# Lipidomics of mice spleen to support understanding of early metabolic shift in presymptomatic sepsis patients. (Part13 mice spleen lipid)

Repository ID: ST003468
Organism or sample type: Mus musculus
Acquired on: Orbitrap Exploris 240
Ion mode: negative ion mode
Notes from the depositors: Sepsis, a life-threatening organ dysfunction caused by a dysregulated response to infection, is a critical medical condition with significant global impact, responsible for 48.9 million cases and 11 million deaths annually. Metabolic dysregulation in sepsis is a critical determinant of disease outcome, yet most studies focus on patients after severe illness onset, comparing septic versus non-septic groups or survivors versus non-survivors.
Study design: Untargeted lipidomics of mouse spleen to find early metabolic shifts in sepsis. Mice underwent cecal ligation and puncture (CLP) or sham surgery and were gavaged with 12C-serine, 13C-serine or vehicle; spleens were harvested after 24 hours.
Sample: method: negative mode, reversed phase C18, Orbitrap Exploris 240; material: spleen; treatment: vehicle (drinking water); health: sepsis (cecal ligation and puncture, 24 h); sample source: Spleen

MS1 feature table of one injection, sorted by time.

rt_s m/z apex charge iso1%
242 383.189 4.0e5 - -
242 402.163 3.6e5 1 23
242 519.103 2.7e5 1 46
242 219.892 2.4e5 - -
242 221.889 2.2e5 - -
242 849.111 2.1e5 1 62
242 421.226 2.1e5 1 33
242 495.221 2.0e5 1 23
242 203.087 1.7e5 - -
242 468.186 1.6e5 1 29
242 283.264 1.5e5 - -
242 491.359 1.3e5 1 38
242 447.064 1.3e5 1 30
242 650.458 1.3e5 1 41
242 248.960 1.1e5 - -
242 428.187 1.1e5 - -
242 464.163 1.0e5 - -
243 505.051 4.5e5 1 47
243 412.192 3.8e5 1 28
243 685.151 3.4e5 1 58
243 667.141 3.1e5 1 64
243 821.115 1.1e5 - -
243 744.136 1.1e5 - -
243 822.117 1.0e5 1 79
243 721.126 6.0e5 1 72
243 748.147 3.9e5 1 63
243 885.489 1.5e5 1 63
243 947.460 1.0e5 1 64
244 655.159 4.4e5 1 56
244 784.069 2.8e5 1 60
244 731.153 1.8e5 1 60
245 774.039 2.7e5 1 66
245 755.115 2.6e5 1 64
247 810.034 7.7e5 1 49
247 808.036 6.3e5 1 64
247 510.197 6.1e5 1 29
247 239.949 5.6e5 - -
247 546.174 5.6e5 1 29
247 215.868 5.1e5 - -
247 225.897 4.8e5 - -
